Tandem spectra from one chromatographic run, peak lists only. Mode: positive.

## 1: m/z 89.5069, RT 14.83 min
mz	77.9992	86.0064	87.0043
Abund	0.135	0.095	1.000

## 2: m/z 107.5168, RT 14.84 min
mz	75.0087	77.0014	80.9410	82.9978	86.0042	87.0029	88.1192	93.0200	95.0110	97.9527	99.0057	103.0197
Abund	0.158	0.158	0.164	0.171	0.397	0.384	0.219	1.000	0.904	0.116	0.219	0.082

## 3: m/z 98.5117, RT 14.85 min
mz	77.0011	78.0003	82.9962	86.0079	87.0039	88.0031	90.0081	90.9485	95.0102	96.0095	97.0077
Abund	0.027	0.115	0.020	0.031	1.000	0.030	0.037	0.050	0.061	0.698	0.022

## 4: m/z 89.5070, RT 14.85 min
mz	77.9992	82.9968	86.0056	87.0041
Abund	0.130	0.021	0.053	1.000

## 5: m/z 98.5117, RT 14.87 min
mz	78.0003	82.9976	86.0098	87.0039	88.0047	90.0069	90.9483	95.0114	96.0089	97.0068
Abund	0.146	0.024	0.042	1.000	0.036	0.026	0.059	0.119	0.812	0.038

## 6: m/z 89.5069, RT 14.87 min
mz	77.9988	86.0061	87.0042	88.0048
Abund	0.137	0.117	1.000	0.021

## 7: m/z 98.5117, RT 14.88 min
mz	77.9986	82.9984	86.0051	87.0043	88.0034	90.9464	95.0118	96.0091	97.0086
Abund	0.182	0.035	0.072	1.000	0.065	0.077	0.050	0.580	0.064

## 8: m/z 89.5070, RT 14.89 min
mz	77.9989	82.9960	86.0059	87.0042
Abund	0.134	0.024	0.100	1.000

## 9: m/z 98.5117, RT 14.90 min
mz	78.0000	86.0060	87.0043	90.9479	95.0056	96.0091
Abund	0.127	0.092	1.000	0.084	0.024	0.779

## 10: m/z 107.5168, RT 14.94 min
mz	75.0107	77.0002	79.0530	79.9441	82.9831	84.0152	85.9290	86.0056	86.1164	88.9524	93.0188	95.0109	95.0297	96.9978	97.9503	105.0275
Abund	0.098	0.120	0.047	0.136	0.082	0.222	0.044	1.000	0.060	0.174	0.421	0.108	0.089	0.089	0.111	0.085

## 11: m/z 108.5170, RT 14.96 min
mz	77.9995	81.9375	82.9966	86.0064	87.0044	88.0059	90.9474	95.0116	96.0092	97.0087	99.9479	100.9443
Abund	0.130	0.025	0.020	0.108	1.000	0.026	0.070	0.037	0.359	0.030	0.213	0.020

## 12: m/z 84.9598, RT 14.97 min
mz	77.9979	79.9421	81.9395	82.0667	82.9982	84.9601
Abund	0.266	0.118	0.063	0.118	0.211	1.000

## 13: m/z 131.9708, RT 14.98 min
mz	74.9382	78.0016	83.0379	85.0078	86.0067	86.0958	87.0045	89.0022	89.9405	89.9650	90.9044	90.9479	97.0067	98.0225	98.9439	99.9496	100.9440	102.9398	107.9491	108.9592	111.9706	113.9632	114.9610	116.0016	116.9697	121.9625	130.0834	131.9723
Abund	0.061	0.052	0.054	0.055	0.057	0.233	0.110	0.076	0.052	0.092	0.153	0.328	0.096	0.065	0.078	0.068	0.308	0.058	0.093	0.123	0.105	1.000	0.064	0.078	0.058	0.065	0.096	0.535

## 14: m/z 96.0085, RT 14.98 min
mz	77.9993	82.9936	85.0064	86.0070	86.9790	87.0044	88.9506	90.9468	96.0088
Abund	0.214	0.030	0.027	0.178	0.024	1.000	0.022	0.179	0.446

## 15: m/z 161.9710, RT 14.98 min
mz	84.9632	89.9643	90.9506	97.9677	103.9456	109.9433	111.0370	113.9622	115.9783	116.9750	118.9406	119.9418	124.9618	128.9620	129.9486	131.9728	134.9525	136.9541	140.9789	141.9581	142.9570	146.0156	149.9854	150.9847	155.9709	156.9671	159.9678	160.1345
Abund	0.052	0.059	0.053	0.428	0.061	0.066	0.061	0.183	0.334	0.116	0.282	0.048	0.066	0.055	0.050	0.452	0.057	0.242	0.072	1.000	0.122	0.055	0.127	0.057	0.102	0.135	0.751	0.052

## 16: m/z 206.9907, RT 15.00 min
mz	84.9596	98.9834	109.0638	113.9649	121.9666	122.1003	122.9744	125.9879	131.9560	131.9735	132.9559	141.9538	143.9580	144.0026	156.0645	163.0137	163.9430	163.9712	164.9816	165.9849	166.9752	168.9208	175.9916	176.9889	184.9841	185.9474	201.0243	203.9359
Abund	1.000	0.145	0.132	0.329	0.175	0.149	0.149	0.404	0.175	0.197	0.254	0.145	0.123	0.123	0.140	0.162	0.123	0.136	0.259	0.241	0.149	0.123	0.154	0.206	0.351	0.140	0.136	0.140

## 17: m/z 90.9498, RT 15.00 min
mz	78.0000	81.9370	82.9980	87.0045	90.9472
Abund	0.163	0.036	0.042	1.000	0.085

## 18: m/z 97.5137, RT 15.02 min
mz	78.0002	86.0057	87.0044	88.0036	90.9469	95.0098	96.0099
Abund	0.167	0.048	1.000	0.020	0.122	0.020	0.452

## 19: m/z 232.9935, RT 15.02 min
mz	84.9589	90.9473	97.9695	100.9406	111.9694	131.0013	150.9645	153.9675	160.9525	162.9964	164.9862	174.0052	185.8835	188.1185	189.9574	190.9641	190.9896	191.9675	192.9769	193.0171	201.9234	203.8829	205.0152	209.9486	209.9794	211.9357	226.9617	229.0643
Abund	0.298	0.131	0.119	0.147	0.111	0.127	0.151	0.107	0.179	0.147	0.349	0.155	0.115	0.119	0.151	0.111	0.123	0.373	1.000	0.151	0.115	0.127	0.155	0.115	0.187	0.123	0.187	0.127

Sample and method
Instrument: maXis
Run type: blank
Method: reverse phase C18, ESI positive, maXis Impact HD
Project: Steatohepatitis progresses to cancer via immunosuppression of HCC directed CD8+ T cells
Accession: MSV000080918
